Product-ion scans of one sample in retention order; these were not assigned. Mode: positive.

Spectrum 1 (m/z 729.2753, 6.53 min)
{711.5930;100 549.5413;44 264.2687;22 567.5501;18 548.5375;15 265.2707;13 710.5908;12 531.5306;10 184.0735;7 566.5507;5 530.5264;3 252.2698;2}

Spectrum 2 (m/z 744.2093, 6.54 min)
{726.5844;100 564.5338;48 546.5233;39 603.5247;23 264.2686;20 602.5201;10 534.5234;8 582.5422;6 548.5388;5 184.0728;4 252.2682;3 601.5137;3 282.2787;3}

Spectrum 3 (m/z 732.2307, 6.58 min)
{184.0732;100 185.0761;23 714.5966;7 125.0000;5 730.2682;5 86.0982;2}

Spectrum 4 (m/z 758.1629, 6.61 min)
{184.0729;100 756.1477;4 185.0758;2}

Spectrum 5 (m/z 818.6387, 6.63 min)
{184.0730;100 760.5817;81 677.5469;9 633.5727;4 735.5702;4 815.9830;4}

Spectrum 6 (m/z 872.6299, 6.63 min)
{792.6659;100 872.6266;15 264.2668;8 612.6055;6 812.4845;4 630.6151;3 184.0731;3}

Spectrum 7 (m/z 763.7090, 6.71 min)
{184.0731;100 185.0760;52 186.0775;40 761.1497;8 187.0798;6 125.0000;4}

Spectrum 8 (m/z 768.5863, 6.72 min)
{768.5784;100 760.5831;61 627.5333;60 184.0734;20}

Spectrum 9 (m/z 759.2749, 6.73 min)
{184.0728;100 185.0768;14 741.6123;8 605.5452;4 756.5483;3 186.0784;3 339.2921;3}

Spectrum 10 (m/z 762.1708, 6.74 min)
{184.0727;100 185.0756;26 124.9995;6 186.0770;5 759.1530;3 86.0975;2 760.1552;2}

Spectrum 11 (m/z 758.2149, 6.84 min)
{184.0729;100 740.5967;84 578.5504;24 560.5394;21 264.2670;9 185.0747;6 548.5364;4 739.6205;3 250.2530;3 124.9990;2 596.5574;2}

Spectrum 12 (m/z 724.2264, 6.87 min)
{361.2723;100 577.5192;73 364.2591;28 583.5004;25 339.2913;13 388.2650;13 583.5220;13 390.2873;13 266.2846;13 438.2837;11 386.2378;10 269.2292;7 581.5513;6 364.2784;6 718.5491;5 608.5752;5 161.1263;3 577.5423;3 544.5753;3 131.0839;3 484.2807;3 203.1757;3 392.2774;3 386.2736;3}

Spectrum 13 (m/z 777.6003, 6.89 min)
{388.2928;100 387.2895;87 636.5421;65 390.2763;50 391.2793;40 184.0726;11 759.5502;9 511.3006;7 362.2767;7 361.2726;6 510.2981;6 416.2924;5 417.2957;5 635.5374;5 592.5764;4 292.3002;3 775.0762;3 389.3047;3 293.3046;3}

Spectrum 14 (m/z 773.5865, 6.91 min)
{611.5805;100 593.5684;75 755.6171;28 610.5739;20 592.5677;13 575.5584;12 604.5386;8 184.0733;7 264.2690;4 265.2722;2 282.2804;2 632.5613;2}

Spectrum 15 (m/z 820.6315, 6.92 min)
{679.5599;100 635.5898;68 762.5907;37 184.0730;29 634.5900;12 633.5805;12 678.5522;9 651.5352;7 761.5848;5 677.5523;4}

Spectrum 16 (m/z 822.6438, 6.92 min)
{804.6321;100 822.6351;81 642.5804;40 624.5702;34 264.2701;12 681.5719;6 612.5688;4 184.0722;4 262.2520;4 626.5952;3 660.5857;3 339.2911;3 637.5989;2}

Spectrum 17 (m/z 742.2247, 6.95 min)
{724.6071;100 562.5544;41 627.5364;21 264.2702;18 601.5222;14 544.5441;12 550.5610;5 278.2858;4 580.5622;4 184.0714;4 725.5004;2 282.2845;2 532.5612;2}

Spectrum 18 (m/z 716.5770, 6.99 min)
{575.5300;100 340.2928;84 341.2961;54 339.2889;51 377.2637;41 326.2781;30 376.2628;26 378.2678;25 325.2735;20 327.2814;18 391.2809;17 392.2854;11 390.2775;10 574.5273;9 698.5363;8 573.5226;7 601.5143;5 464.3059;5 463.2966;4 184.0732;3 338.2762;3 557.5266;3 714.2520;2}

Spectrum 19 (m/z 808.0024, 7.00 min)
{789.6424;100 627.5876;42 262.2531;17 609.5803;11 263.2560;11 626.5858;6 645.6002;5 184.0725;3 787.6030;2 608.5775;2}

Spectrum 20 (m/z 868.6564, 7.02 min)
{810.5988;100 683.5960;100 184.0730;10 397.3685;4 769.5447;2}

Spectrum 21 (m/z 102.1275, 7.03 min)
{102.1295;100 60.0479;89 60.0841;32 58.0673;3 74.0976;2}

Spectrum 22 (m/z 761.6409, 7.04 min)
{184.0737;100 185.0760;44 759.1559;13 125.0007;8 86.0984;3 497.3423;3 186.0779;2 496.3415;2}

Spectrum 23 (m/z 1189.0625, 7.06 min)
{1183.7180;100 1183.3827;97 1120.6925;36 1120.3558;34 1189.0599;12 1177.7089;12 1173.2607;11 1178.0435;10 289.1504;8 1087.6702;8 937.1059;8 1050.1897;7 1087.3391;7 993.6509;6 1139.7039;6 1123.7260;6 1173.7574;6 614.3309;5 1139.3712;4 1050.6965;4 1124.2227;4 588.3118;4 887.5678;4 1014.5563;4 994.1540;4 937.6104;3 713.4001;3 902.4794;3}

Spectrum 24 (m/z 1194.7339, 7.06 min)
{1183.3809;100 1183.7181;89 1120.6897;36 1120.3540;34 1189.0585;17 1189.3936;12 1177.7052;10 1178.0439;9 1087.6677;9 1194.7421;8 289.1521;7 1173.2588;7 1087.3389;7 1050.1956;7 1123.7170;6 1173.7554;6 937.1104;6 1139.3629;5 1139.7019;5 993.6519;5 588.3123;4 614.3300;4 1050.6896;4 887.5763;3 803.4064;3 402.2361;3 902.4709;3 1177.3682;2}

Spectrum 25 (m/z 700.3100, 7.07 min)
{311.2581;100 309.2437;84 390.2774;75 559.5134;71 313.2739;49 388.2595;30 392.2905;28 364.2582;27 362.2462;25 339.2884;24 337.2726;14 434.2744;13 292.3020;11 432.2647;8 121.0975;8 436.2947;6 392.3113;5 682.4979;5 149.1346;4 337.2603;3}

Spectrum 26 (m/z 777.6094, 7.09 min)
{386.2778;100 385.2740;85 392.2928;54 636.5419;50 393.2957;44 184.0733;41 185.0766;16 580.5285;15 186.0773;11 759.5471;8 579.5247;7 509.2824;7 578.5248;6 340.2940;6 508.2850;5 775.0939;5 598.5383;5 314.2775;5 341.2964;5 294.3162;4 307.2998;4 295.3203;4 308.3031;3 339.2875;3 313.2722;3 315.2807;3 635.5352;3 388.2919;3}

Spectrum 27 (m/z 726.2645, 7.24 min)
{339.2912;100 585.5254;70 683.4846;52 388.2617;42 390.2700;25 337.2778;18 335.2569;9 462.3018;8 460.2768;8 265.2562;6 264.2664;2}

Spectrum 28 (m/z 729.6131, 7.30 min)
{339.2889;100 340.2928;98 390.2760;97 588.5408;97 391.2799;97 711.5492;19 463.3018;18 462.2980;14 587.5385;12 293.3041;9 292.3008;8 305.2845;6 306.2881;6 727.2361;5 265.2532;5 465.3167;5 266.2570;4 464.3138;4 570.5303;4 135.1178;4 308.2961;3 309.2985;3 121.1022;3 247.2429;3 248.2460;2 447.3060;2 149.1335;2 287.2737;2}

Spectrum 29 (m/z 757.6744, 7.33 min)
{739.6255;100 577.5743;44 264.2692;20 265.2726;15 559.5638;14 576.5703;8 595.5831;6 561.5783;3 558.5583;3 282.2796;2 547.5636;2}

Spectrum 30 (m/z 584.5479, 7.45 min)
{549.4866;100 313.2726;22 311.2569;19 567.5002;3 339.2898;2}

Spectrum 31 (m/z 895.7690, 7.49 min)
{895.7641;100 790.6487;62 808.6565;33 710.6122;29 628.5988;16 661.6106;9 610.5821;8 262.2535;4 808.7052;4 628.6227;4 646.5956;3 264.2666;3 88.1117;3 709.6104;3 208.0011;3 688.6238;2 837.7035;2 778.6510;2 184.0733;2 808.5595;2 709.5887;1 646.6426;1 88.1247;1}

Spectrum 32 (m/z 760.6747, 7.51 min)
{184.0737;100 563.5378;38 581.5499;26 598.6031;24 580.5919;16 313.2740;16 605.5492;9 597.5989;9 339.2895;9 758.1570;6 579.5881;6 619.5658;5 125.0004;3 596.5958;3 578.5865;3 185.0767;2}

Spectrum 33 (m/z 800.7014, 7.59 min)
{782.6487;100 620.5968;63 602.5859;43 638.6078;29 184.0737;24 264.2694;17 590.5863;9 604.6021;6 185.0767;4 252.2687;4 356.3513;3 282.2804;2 659.5864;2}

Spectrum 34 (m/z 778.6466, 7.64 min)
{778.6441;100 387.2902;14 392.2922;7 637.5541;6 184.0730;5 264.2677;5 598.5930;4 262.2556;3 389.3031;2 616.6018;2 581.5411;1 250.2532;1 390.2716;1 185.0738;1 605.5487;1 760.5598;1 776.0991;1 768.5178;1 386.2761;1 307.2963;1 510.2922;1 276.2651;1 280.2672;1 735.5504;1 186.0777;1 743.6343;1 776.1660;1}

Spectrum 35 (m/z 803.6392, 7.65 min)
{803.6397;100 785.6583;55 623.6083;13 184.0734;12 605.5938;11 606.5530;10 622.6022;5 641.6248;5 621.5992;5 604.5947;4 603.5883;4 265.2719;4 624.5638;3 264.2692;3 339.2910;3 341.3060;2 784.6515;2 783.6569;2 340.2943;2 342.3089;2 185.0770;2 266.2760;2 593.5965;1 607.6110;1 640.6237;1}

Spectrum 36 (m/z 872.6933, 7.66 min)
{687.6269;100 872.7050;40 814.6329;40 184.0732;9 813.6782;2}

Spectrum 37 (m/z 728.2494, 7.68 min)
{339.2891;100 390.2759;61 587.5363;35 462.2936;6 710.5502;6 292.2992;3 337.2679;3 265.2502;2 462.3137;2}

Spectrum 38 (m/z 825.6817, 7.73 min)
{825.6728;100 184.0734;20 684.6020;10 807.6749;2 683.5956;1 185.0778;1}

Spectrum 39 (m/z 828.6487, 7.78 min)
{810.6703;100 648.6208;42 793.6725;38 811.6823;33 666.6362;26 630.6082;24 631.6190;15 184.0737;12 768.5170;10 647.6145;9 629.6051;7 264.2672;5 262.2526;5 263.2564;4 628.6017;4 646.6108;4 618.6097;3 613.6106;3 632.6276;3 809.6640;3 265.2719;2 649.6298;2}

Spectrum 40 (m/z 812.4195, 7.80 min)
{794.6749;100 632.6242;37 631.6208;19 793.6721;18 264.2693;14 614.6139;12 265.2725;12 650.6343;7 630.6172;7 613.6104;6 266.2758;3 649.6316;3 612.6050;2 792.6653;2 616.6271;2}

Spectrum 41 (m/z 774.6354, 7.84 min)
{774.6301;100 184.0726;23 633.5788;13 772.1606;1 124.9989;1}

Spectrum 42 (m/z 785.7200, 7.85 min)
{767.6542;100 605.6033;52 264.2681;18 587.5934;17 265.2713;13 604.6005;10 623.6145;8 586.5897;3 589.6081;3 575.5930;3 282.2782;3}

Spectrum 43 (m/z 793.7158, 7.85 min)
{264.2683;100 613.6084;90 265.2718;68 631.6185;45 615.6246;24 612.6033;17 601.6086;12 791.1398;9 282.2789;9 252.2681;8 630.6169;7 283.2808;6 253.2717;5 614.6191;4}

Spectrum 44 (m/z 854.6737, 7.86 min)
{184.0722;100 692.6528;36 836.6837;35 674.6360;29 396.2417;21 792.6658;20 395.2337;16 460.2098;14 630.6149;14 341.1283;14 524.1856;13 612.6054;13 459.2040;11 819.6920;11 119.0859;10 837.6962;9 523.1808;8 342.1358;8 263.0807;8 264.2654;8 478.2178;7 795.5645;7 656.6286;6 614.6240;6 794.5101;6 359.1452;6 711.6334;5}

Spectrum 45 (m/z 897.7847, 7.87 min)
{897.7791;100 792.6661;56 810.6750;30 630.6140;19 264.2677;5 612.6035;4 712.6238;4 648.6285;4 88.1135;3 839.6908;1}

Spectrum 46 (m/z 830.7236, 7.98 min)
{668.6425;100 813.6965;97 651.6450;87 650.6335;80 812.6792;37 633.6343;36 667.6398;27 649.6295;21 632.6252;18 666.6368;11 648.6238;8 184.0721;6 795.6856;3 772.6171;3 264.2661;3 631.6171;3 265.2729;3 284.2915;2}

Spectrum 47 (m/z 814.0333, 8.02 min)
{184.0732;100 651.6462;87 633.6351;64 650.6429;16 632.6313;11 795.6781;11 125.0001;4 615.6223;3 284.2935;3 811.0929;3 285.2988;2}

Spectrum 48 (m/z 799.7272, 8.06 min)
{781.6703;100 619.6187;53 601.6088;18 264.2677;16 265.2712;12 618.6160;11 637.6303;8 603.6239;3 600.6048;3 589.6089;3 282.2781;3}

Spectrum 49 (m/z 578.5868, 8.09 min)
{578.5823;100 560.5713;30 266.2842;28 312.3239;13 284.2925;4 561.5565;1}

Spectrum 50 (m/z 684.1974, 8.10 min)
{684.1995;100 429.0891;35 341.0162;20 355.0732;15 281.0537;4 221.0848;4 489.0593;3 207.0312;3 324.9846;3 400.9868;2 266.9978;2 295.1060;2 147.0656;1 341.3192;1 187.9058;1 627.5203;1}

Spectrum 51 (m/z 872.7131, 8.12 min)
{872.7056;100 687.6255;51 837.6980;26 855.7067;16 184.0718;11 814.6833;10 675.6481;7 657.6345;6 796.6874;2 693.6558;2 674.6416;1}

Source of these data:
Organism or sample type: Mus musculus
Genotype: db/m
Health: control
Enos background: +/+
Material: sciatic nerve
Dataset: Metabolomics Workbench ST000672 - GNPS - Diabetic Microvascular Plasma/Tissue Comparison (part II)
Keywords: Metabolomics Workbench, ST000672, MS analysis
